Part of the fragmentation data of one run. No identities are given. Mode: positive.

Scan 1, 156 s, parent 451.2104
ions = {150.066: 9, 179.060: 9, 195.084: 16, 222.139: 10, 225.041: 10, 250.175: 10, 261.072: 14, 263.089: 14, 279.133: 9, 281.029: 9, 305.165: 13, 330.149: 10, 364.145: 11, 393.207: 41, 407.043: 11, 421.170: 14, 449.201: 10, 451.212: 100}

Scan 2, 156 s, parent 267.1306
ions = {122.880: 20, 125.051: 49, 168.070: 38, 183.102: 53, 187.077: 50, 188.015: 53, 193.089: 37, 203.076: 43, 211.043: 52, 213.092: 93, 213.115: 100, 230.076: 54, 239.016: 40, 250.065: 77, 250.107: 44, 251.217: 44}

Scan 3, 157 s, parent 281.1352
ions = {112.065: 13, 123.121: 13, 134.105: 10, 154.120: 11, 157.150: 12, 175.071: 10, 178.066: 17, 193.159: 15, 195.036: 12, 199.182: 9, 231.041: 10, 232.052: 13, 245.125: 11, 249.075: 8, 262.156: 8, 265.144: 22, 279.124: 10, 281.132: 100}

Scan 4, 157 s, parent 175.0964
ions = {111.059: 15, 139.081: 13, 157.064: 4, 157.093: 16, 158.098: 14, 175.099: 100}

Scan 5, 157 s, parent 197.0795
ions = {196.112: 8, 197.048: 15, 197.082: 100, 197.114: 9}

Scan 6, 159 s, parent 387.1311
ions = {151.040: 13, 161.064: 14, 163.055: 14, 178.989: 13, 209.084: 18, 209.157: 27, 213.029: 15, 227.166: 33, 249.059: 49, 249.142: 15, 250.060: 25, 265.034: 13, 273.152: 13, 289.029: 18, 308.317: 18, 369.059: 16, 385.214: 20, 387.131: 100}

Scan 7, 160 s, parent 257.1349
ions = {89.057: 54, 111.080: 93, 145.099: 51, 179.109: 46, 181.085: 51, 193.039: 90, 195.099: 63, 198.075: 50, 199.097: 100, 221.156: 46, 239.117: 46, 243.249: 32, 253.062: 41}

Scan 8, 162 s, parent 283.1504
ions = {145.103: 14, 157.125: 24, 168.076: 12, 179.077: 16, 182.157: 15, 199.147: 18, 213.183: 10, 223.241: 12, 235.093: 14, 247.143: 11, 263.083: 13, 265.151: 20, 265.225: 13, 266.141: 15, 267.158: 17, 281.124: 16, 281.184: 12, 283.150: 100}

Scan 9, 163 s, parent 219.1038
ions = {159.073: 11, 159.115: 11, 169.068: 7, 187.070: 10, 189.077: 13, 201.115: 10, 219.101: 100}

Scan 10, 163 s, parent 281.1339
ions = {101.058: 27, 115.056: 61, 121.068: 35, 131.071: 25, 151.112: 61, 161.141: 100, 167.051: 50, 177.112: 38, 183.135: 39, 235.139: 43, 245.046: 59, 247.080: 32, 247.185: 33, 264.070: 39, 265.123: 42, 265.248: 49, 278.905: 31}

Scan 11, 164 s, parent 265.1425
ions = {85.030: 22, 127.114: 24, 159.110: 18, 163.108: 6, 196.104: 17, 202.035: 12, 204.062: 15, 231.097: 17, 231.144: 16, 248.166: 26, 249.062: 26, 249.112: 19, 249.149: 27, 263.088: 12, 265.139: 100}

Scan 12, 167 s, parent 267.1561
ions = {109.065: 8, 115.073: 9, 145.109: 6, 180.058: 5, 233.096: 9, 248.048: 6, 249.051: 3, 249.126: 5, 251.156: 7, 251.234: 5, 267.152: 100}

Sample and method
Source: Homo sapiens
Acquired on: maXis
Clinical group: deceased
Treatment: decomposition of donor body outdoors
Method: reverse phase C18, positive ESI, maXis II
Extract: 80% methanol
Material: skin swab
Title: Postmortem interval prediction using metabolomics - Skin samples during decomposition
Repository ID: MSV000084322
